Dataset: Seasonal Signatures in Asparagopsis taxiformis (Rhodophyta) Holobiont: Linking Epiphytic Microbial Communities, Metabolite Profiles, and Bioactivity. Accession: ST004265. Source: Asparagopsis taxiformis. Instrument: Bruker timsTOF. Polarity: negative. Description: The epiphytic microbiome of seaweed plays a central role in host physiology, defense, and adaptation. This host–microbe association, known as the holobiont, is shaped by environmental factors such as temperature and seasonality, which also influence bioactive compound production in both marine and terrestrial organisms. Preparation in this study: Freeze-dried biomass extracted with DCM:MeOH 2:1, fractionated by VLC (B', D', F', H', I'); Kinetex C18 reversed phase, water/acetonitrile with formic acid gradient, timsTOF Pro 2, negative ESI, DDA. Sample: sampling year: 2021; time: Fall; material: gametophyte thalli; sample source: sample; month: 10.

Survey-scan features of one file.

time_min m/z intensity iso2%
0.42 173.057 1.2e5 -
0.42 272.972 8.5e3 -
0.45 253.093 7.6e5 2
0.45 141.017 4.0e5 -
0.45 313.114 5.3e4 -
0.45 193.072 8.2e3 -
0.45 161.046 4.9e3 -
0.45 206.790 4.6e3 -
0.45 145.016 4.0e3 -
0.48 126.905 4.0e6 -
0.48 124.991 8.1e5 5
0.48 289.070 2.8e5 32
0.48 381.005 1.9e5 -
0.48 138.875 1.9e5 -
0.48 136.878 1.4e5 -
0.48 333.019 1.3e5 96
0.48 182.825 1.2e5 -
0.48 116.973 1.1e5 -
0.48 243.099 9.0e4 -
0.48 347.029 8.3e4 65
0.48 152.039 7.6e4 -
0.48 392.976 7.2e4 24
0.48 180.827 6.5e4 -
0.48 184.823 6.4e4 -
0.48 182.950 5.4e4 -
0.48 390.978 5.4e4 -
0.48 140.873 4.3e4 -
0.48 118.970 3.9e4 -
0.48 196.834 3.5e4 -
0.48 106.981 3.1e4 -
0.48 128.035 3.0e4 -
0.48 226.900 2.7e4 -
0.48 228.898 2.7e4 -
0.48 301.057 2.5e4 -
0.48 162.920 2.5e4 -
0.48 152.884 2.5e4 -
0.48 160.922 2.5e4 -
0.48 166.018 2.4e4 -
0.48 150.887 2.4e4 -
0.48 128.892 2.3e4 -
